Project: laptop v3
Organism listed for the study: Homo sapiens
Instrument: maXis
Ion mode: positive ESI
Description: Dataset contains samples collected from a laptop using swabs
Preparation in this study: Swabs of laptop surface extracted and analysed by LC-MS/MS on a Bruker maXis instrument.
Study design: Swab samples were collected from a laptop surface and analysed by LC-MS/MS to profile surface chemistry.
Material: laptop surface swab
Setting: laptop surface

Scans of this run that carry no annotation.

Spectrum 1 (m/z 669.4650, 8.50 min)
Mz: 129.9957, intensity: 45
Mz: 226.9550, intensity: 99
Mz: 265.9630, intensity: 66
Mz: 385.1996, intensity: 45
Mz: 389.2244, intensity: 75
Mz: 411.3633, intensity: 49
Mz: 415.3191, intensity: 42
Mz: 417.2275, intensity: 45
Mz: 532.4382, intensity: 45
Mz: 537.9214, intensity: 45
Mz: 666.4862, intensity: 143
Mz: 667.4714, intensity: 87
Mz: 667.5170, intensity: 74
Mz: 669.4654, intensity: 999

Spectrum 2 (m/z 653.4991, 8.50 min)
Mz: 109.0795, intensity: 181
Mz: 158.9695, intensity: 188
Mz: 226.9504, intensity: 276
Mz: 239.1234, intensity: 177
Mz: 313.1985, intensity: 211
Mz: 345.2027, intensity: 283
Mz: 371.2356, intensity: 222
Mz: 384.2250, intensity: 181
Mz: 401.2290, intensity: 845
Mz: 651.4349, intensity: 351
Mz: 651.4760, intensity: 201
Mz: 651.4953, intensity: 259
Mz: 651.9562, intensity: 188
Mz: 653.4944, intensity: 999

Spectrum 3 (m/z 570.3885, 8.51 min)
Mz: 129.1283, intensity: 119
Mz: 158.9620, intensity: 192
Mz: 173.0966, intensity: 106
Mz: 197.9732, intensity: 148
Mz: 226.9500, intensity: 290
Mz: 261.1471, intensity: 360
Mz: 261.1750, intensity: 148
Mz: 261.1980, intensity: 124
Mz: 265.9688, intensity: 117
Mz: 315.1522, intensity: 250
Mz: 317.1718, intensity: 223
Mz: 505.3912, intensity: 133
Mz: 507.6858, intensity: 108
Mz: 570.3896, intensity: 999

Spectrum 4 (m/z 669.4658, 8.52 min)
Mz: 226.9510, intensity: 44
Mz: 265.9647, intensity: 35
Mz: 311.2913, intensity: 20
Mz: 362.9270, intensity: 29
Mz: 365.1471, intensity: 19
Mz: 391.2408, intensity: 18
Mz: 411.2401, intensity: 21
Mz: 417.2269, intensity: 21
Mz: 531.4059, intensity: 21
Mz: 666.4727, intensity: 26
Mz: 666.7761, intensity: 21
Mz: 667.4511, intensity: 32
Mz: 667.4888, intensity: 32
Mz: 669.4659, intensity: 999

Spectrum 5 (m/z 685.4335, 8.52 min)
Mz: 184.8878, intensity: 87
Mz: 209.0777, intensity: 80
Mz: 243.9427, intensity: 122
Mz: 401.2276, intensity: 217
Mz: 402.2297, intensity: 98
Mz: 402.2831, intensity: 80
Mz: 431.2728, intensity: 101
Mz: 614.4864, intensity: 77
Mz: 615.4954, intensity: 117
Mz: 647.4178, intensity: 73
Mz: 653.8287, intensity: 78
Mz: 682.9542, intensity: 79
Mz: 683.4871, intensity: 133
Mz: 685.4370, intensity: 999

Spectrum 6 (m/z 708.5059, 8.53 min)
Mz: 158.9646, intensity: 127
Mz: 383.1360, intensity: 151
Mz: 439.2034, intensity: 311
Mz: 440.2083, intensity: 273
Mz: 495.2644, intensity: 999
Mz: 496.2664, intensity: 144
Mz: 497.2735, intensity: 129
Mz: 551.3226, intensity: 219
Mz: 552.3322, intensity: 270
Mz: 607.3865, intensity: 208
Mz: 608.3934, intensity: 191
Mz: 663.4466, intensity: 239
Mz: 705.8262, intensity: 248
Mz: 706.5132, intensity: 147

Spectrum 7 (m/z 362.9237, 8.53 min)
Mz: 71.0620, intensity: 308
Mz: 112.9594, intensity: 338
Mz: 136.1117, intensity: 368
Mz: 142.9437, intensity: 413
Mz: 158.9660, intensity: 999
Mz: 163.0745, intensity: 293
Mz: 226.9566, intensity: 601
Mz: 258.3227, intensity: 323
Mz: 272.7794, intensity: 315
Mz: 303.1574, intensity: 300
Mz: 311.8955, intensity: 346
Mz: 361.1791, intensity: 308
Mz: 361.2289, intensity: 300
Mz: 361.2553, intensity: 616

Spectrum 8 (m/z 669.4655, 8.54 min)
Mz: 226.9558, intensity: 18
Mz: 265.9593, intensity: 10
Mz: 283.2610, intensity: 8
Mz: 297.1426, intensity: 8
Mz: 311.2950, intensity: 9
Mz: 361.2392, intensity: 9
Mz: 362.9215, intensity: 8
Mz: 648.7739, intensity: 8
Mz: 662.1270, intensity: 9
Mz: 662.5210, intensity: 8
Mz: 663.6987, intensity: 9
Mz: 666.4604, intensity: 11
Mz: 667.4694, intensity: 10
Mz: 669.4655, intensity: 999

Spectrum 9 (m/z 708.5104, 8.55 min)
Mz: 307.1110, intensity: 157
Mz: 327.0802, intensity: 342
Mz: 383.1424, intensity: 231
Mz: 384.1426, intensity: 338
Mz: 439.2037, intensity: 511
Mz: 440.2073, intensity: 330
Mz: 495.2646, intensity: 999
Mz: 496.2707, intensity: 181
Mz: 551.3273, intensity: 586
Mz: 552.3310, intensity: 254
Mz: 607.3891, intensity: 427
Mz: 663.4496, intensity: 376
Mz: 664.4609, intensity: 225
Mz: 705.4868, intensity: 170

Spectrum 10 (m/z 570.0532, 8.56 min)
Mz: 129.9875, intensity: 168
Mz: 226.9525, intensity: 355
Mz: 227.9637, intensity: 113
Mz: 238.9067, intensity: 115
Mz: 261.1522, intensity: 111
Mz: 265.9977, intensity: 113
Mz: 304.9672, intensity: 108
Mz: 362.9214, intensity: 132
Mz: 409.3529, intensity: 132
Mz: 417.3382, intensity: 147
Mz: 431.7832, intensity: 108
Mz: 505.3861, intensity: 138
Mz: 559.4521, intensity: 117
Mz: 570.0554, intensity: 999

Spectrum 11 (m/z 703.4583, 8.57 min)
Mz: 158.9653, intensity: 225
Mz: 226.9507, intensity: 644
Mz: 365.1330, intensity: 182
Mz: 430.9152, intensity: 181
Mz: 439.2007, intensity: 135
Mz: 495.2675, intensity: 217
Mz: 551.3279, intensity: 455
Mz: 607.3994, intensity: 302
Mz: 663.4584, intensity: 676
Mz: 669.4663, intensity: 999
Mz: 669.9612, intensity: 750
Mz: 670.4626, intensity: 556
Mz: 670.9539, intensity: 132
Mz: 701.4860, intensity: 247

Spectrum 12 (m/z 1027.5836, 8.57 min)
Mz: 226.9510, intensity: 115
Mz: 265.9627, intensity: 86
Mz: 363.2368, intensity: 69
Mz: 365.1364, intensity: 999
Mz: 366.1394, intensity: 204
Mz: 685.4400, intensity: 103
Mz: 686.4342, intensity: 61
Mz: 705.4443, intensity: 43

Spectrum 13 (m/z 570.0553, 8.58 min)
Mz: 51.0351, intensity: 60
Mz: 129.9949, intensity: 72
Mz: 158.9608, intensity: 217
Mz: 197.9729, intensity: 119
Mz: 221.0792, intensity: 60
Mz: 226.9518, intensity: 121
Mz: 259.1381, intensity: 58
Mz: 299.0789, intensity: 66
Mz: 314.1609, intensity: 64
Mz: 362.9276, intensity: 126
Mz: 467.0755, intensity: 68
Mz: 503.3856, intensity: 76
Mz: 566.9066, intensity: 71
Mz: 570.0571, intensity: 999

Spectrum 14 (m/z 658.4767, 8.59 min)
Mz: 173.1532, intensity: 144
Mz: 185.1341, intensity: 111
Mz: 226.9542, intensity: 96
Mz: 375.2575, intensity: 121
Mz: 401.2288, intensity: 999
Mz: 402.2335, intensity: 194
Mz: 403.2399, intensity: 126
Mz: 429.2873, intensity: 103
Mz: 495.2619, intensity: 241
Mz: 551.3221, intensity: 147
Mz: 551.3482, intensity: 164
Mz: 607.3857, intensity: 231
Mz: 654.9402, intensity: 236
Mz: 658.4760, intensity: 387

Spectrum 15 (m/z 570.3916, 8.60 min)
Mz: 120.0848, intensity: 83
Mz: 129.9881, intensity: 69
Mz: 158.9595, intensity: 64
Mz: 161.1052, intensity: 83
Mz: 173.0260, intensity: 69
Mz: 226.9504, intensity: 172
Mz: 265.9637, intensity: 90
Mz: 275.1571, intensity: 65
Mz: 336.2977, intensity: 69
Mz: 357.2741, intensity: 71
Mz: 370.1993, intensity: 63
Mz: 550.7065, intensity: 91
Mz: 568.5478, intensity: 65
Mz: 570.3946, intensity: 999

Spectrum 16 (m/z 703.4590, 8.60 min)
Mz: 226.9511, intensity: 470
Mz: 261.1454, intensity: 102
Mz: 265.9542, intensity: 111
Mz: 362.9256, intensity: 222
Mz: 430.9172, intensity: 262
Mz: 495.2690, intensity: 292
Mz: 551.3297, intensity: 319
Mz: 607.3917, intensity: 516
Mz: 637.4513, intensity: 108
Mz: 663.4527, intensity: 771
Mz: 669.4688, intensity: 999
Mz: 669.9665, intensity: 919
Mz: 670.4714, intensity: 399
Mz: 701.4903, intensity: 374

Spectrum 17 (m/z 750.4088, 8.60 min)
Mz: 226.9542, intensity: 151
Mz: 267.2090, intensity: 161
Mz: 315.0615, intensity: 147
Mz: 387.2116, intensity: 199
Mz: 669.4599, intensity: 206
Mz: 685.4337, intensity: 331
Mz: 687.4565, intensity: 149
Mz: 693.3473, intensity: 338
Mz: 694.3587, intensity: 161
Mz: 709.3770, intensity: 999
Mz: 710.3851, intensity: 442
Mz: 711.3691, intensity: 695
Mz: 712.3765, intensity: 253
Mz: 748.5113, intensity: 437

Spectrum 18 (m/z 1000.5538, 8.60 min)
Mz: 129.9883, intensity: 157
Mz: 213.0703, intensity: 109
Mz: 226.9476, intensity: 135
Mz: 273.1429, intensity: 105
Mz: 334.2093, intensity: 135
Mz: 335.2209, intensity: 167
Mz: 337.1053, intensity: 999
Mz: 338.1137, intensity: 162
Mz: 340.1520, intensity: 107
Mz: 563.8401, intensity: 105
Mz: 607.8944, intensity: 97
Mz: 685.4368, intensity: 300
Mz: 686.4431, intensity: 134
Mz: 997.7046, intensity: 146

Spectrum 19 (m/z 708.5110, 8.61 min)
Mz: 327.0778, intensity: 438
Mz: 383.1415, intensity: 545
Mz: 384.1495, intensity: 205
Mz: 439.2050, intensity: 612
Mz: 440.2035, intensity: 328
Mz: 495.2652, intensity: 999
Mz: 496.2692, intensity: 226
Mz: 497.2754, intensity: 203
Mz: 551.3278, intensity: 417
Mz: 552.3297, intensity: 306
Mz: 607.3923, intensity: 319
Mz: 608.3978, intensity: 194
Mz: 663.4600, intensity: 257
Mz: 705.4819, intensity: 178

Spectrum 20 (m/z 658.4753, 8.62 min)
Mz: 231.1932, intensity: 102
Mz: 317.1737, intensity: 130
Mz: 371.2374, intensity: 122
Mz: 401.2299, intensity: 999
Mz: 402.2310, intensity: 230
Mz: 412.3683, intensity: 103
Mz: 495.2500, intensity: 161
Mz: 495.2831, intensity: 122
Mz: 551.3383, intensity: 217
Mz: 654.9380, intensity: 217
Mz: 655.4425, intensity: 179
Mz: 655.9523, intensity: 105
Mz: 656.4935, intensity: 121
Mz: 658.4720, intensity: 702

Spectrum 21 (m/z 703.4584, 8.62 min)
Mz: 226.9540, intensity: 556
Mz: 294.9408, intensity: 163
Mz: 362.9303, intensity: 275
Mz: 430.9170, intensity: 121
Mz: 495.2663, intensity: 128
Mz: 551.3287, intensity: 258
Mz: 607.3911, intensity: 161
Mz: 663.4555, intensity: 305
Mz: 669.4641, intensity: 999
Mz: 669.9693, intensity: 501
Mz: 670.4752, intensity: 264
Mz: 671.4672, intensity: 117
Mz: 700.4788, intensity: 122
Mz: 701.4977, intensity: 414

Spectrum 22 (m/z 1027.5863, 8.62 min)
Mz: 158.9610, intensity: 70
Mz: 205.1123, intensity: 70
Mz: 216.9260, intensity: 93
Mz: 226.9507, intensity: 280
Mz: 227.9592, intensity: 68
Mz: 243.1151, intensity: 65
Mz: 265.9669, intensity: 127
Mz: 343.9588, intensity: 67
Mz: 365.1375, intensity: 999
Mz: 365.2848, intensity: 76
Mz: 366.1422, intensity: 321
Mz: 367.1385, intensity: 72
Mz: 685.4299, intensity: 113
Mz: 1025.7543, intensity: 133

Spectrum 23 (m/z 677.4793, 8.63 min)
Mz: 66.0351, intensity: 126
Mz: 223.1038, intensity: 122
Mz: 267.1263, intensity: 360
Mz: 279.1593, intensity: 222
Mz: 337.1092, intensity: 179
Mz: 365.1389, intensity: 155
Mz: 404.9225, intensity: 138
Mz: 416.3273, intensity: 140
Mz: 471.3539, intensity: 122
Mz: 630.9459, intensity: 113
Mz: 674.4658, intensity: 109
Mz: 674.5046, intensity: 175
Mz: 675.4828, intensity: 383
Mz: 677.4792, intensity: 999

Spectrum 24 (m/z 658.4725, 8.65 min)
Mz: 173.1514, intensity: 205
Mz: 226.9601, intensity: 229
Mz: 231.1915, intensity: 211
Mz: 249.1223, intensity: 181
Mz: 375.2557, intensity: 281
Mz: 401.2320, intensity: 999
Mz: 401.2782, intensity: 229
Mz: 402.2351, intensity: 495
Mz: 411.3739, intensity: 257
Mz: 589.4294, intensity: 223
Mz: 655.4435, intensity: 329
Mz: 655.4940, intensity: 266
Mz: 656.4686, intensity: 187
Mz: 658.4752, intensity: 743

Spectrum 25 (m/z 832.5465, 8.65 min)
Mz: 226.9507, intensity: 182
Mz: 348.2769, intensity: 82
Mz: 482.3007, intensity: 167
Mz: 631.4327, intensity: 105
Mz: 690.4739, intensity: 89
Mz: 764.5687, intensity: 999
Mz: 765.5663, intensity: 491
Mz: 765.6534, intensity: 89
Mz: 766.5721, intensity: 114
Mz: 786.5447, intensity: 78
Mz: 799.5563, intensity: 104
Mz: 828.5284, intensity: 81
Mz: 829.5947, intensity: 105
Mz: 830.6172, intensity: 138

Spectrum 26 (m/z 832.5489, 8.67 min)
Mz: 124.0831, intensity: 108
Mz: 193.1181, intensity: 100
Mz: 226.9505, intensity: 173
Mz: 548.3796, intensity: 102
Mz: 621.3956, intensity: 129
Mz: 631.4388, intensity: 110
Mz: 719.0184, intensity: 102
Mz: 721.3289, intensity: 107
Mz: 764.5625, intensity: 999
Mz: 765.5656, intensity: 528
Mz: 786.5410, intensity: 102
Mz: 829.5440, intensity: 110
Mz: 829.6010, intensity: 113
Mz: 830.5965, intensity: 178

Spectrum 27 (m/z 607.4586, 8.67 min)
Mz: 105.0734, intensity: 389
Mz: 120.0955, intensity: 419
Mz: 129.9879, intensity: 457
Mz: 135.1228, intensity: 419
Mz: 158.9603, intensity: 618
Mz: 197.0786, intensity: 999
Mz: 245.1272, intensity: 374
Mz: 265.9606, intensity: 488
Mz: 291.1643, intensity: 412
Mz: 296.1630, intensity: 374
Mz: 321.1636, intensity: 732
Mz: 571.4189, intensity: 404
Mz: 604.4506, intensity: 625
Mz: 605.4521, intensity: 709

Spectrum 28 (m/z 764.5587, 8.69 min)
Mz: 106.0440, intensity: 89
Mz: 109.9660, intensity: 103
Mz: 226.9457, intensity: 121
Mz: 233.0758, intensity: 94
Mz: 250.1119, intensity: 95
Mz: 277.6915, intensity: 86
Mz: 421.2259, intensity: 117
Mz: 485.2701, intensity: 85
Mz: 511.2939, intensity: 85
Mz: 725.5282, intensity: 97
Mz: 760.5428, intensity: 112
Mz: 761.5533, intensity: 94
Mz: 762.5732, intensity: 105
Mz: 764.5640, intensity: 999

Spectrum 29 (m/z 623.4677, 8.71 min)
Mz: 153.0881, intensity: 91
Mz: 183.1029, intensity: 89
Mz: 184.8911, intensity: 89
Mz: 211.0979, intensity: 204
Mz: 212.1040, intensity: 95
Mz: 226.9554, intensity: 129
Mz: 253.0046, intensity: 100
Mz: 282.9590, intensity: 95
Mz: 586.4390, intensity: 95
Mz: 605.4413, intensity: 97
Mz: 620.4706, intensity: 113
Mz: 621.4485, intensity: 999
Mz: 621.5245, intensity: 179
Mz: 623.4628, intensity: 290

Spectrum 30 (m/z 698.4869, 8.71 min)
Mz: 226.9514, intensity: 455
Mz: 265.9680, intensity: 105
Mz: 299.1076, intensity: 94
Mz: 362.9200, intensity: 125
Mz: 417.2267, intensity: 196
Mz: 430.9209, intensity: 127
Mz: 629.4725, intensity: 105
Mz: 695.4901, intensity: 130
Mz: 695.5387, intensity: 91
Mz: 695.9830, intensity: 158
Mz: 696.4346, intensity: 97
Mz: 696.4963, intensity: 122
Mz: 696.8512, intensity: 151
Mz: 698.4893, intensity: 999
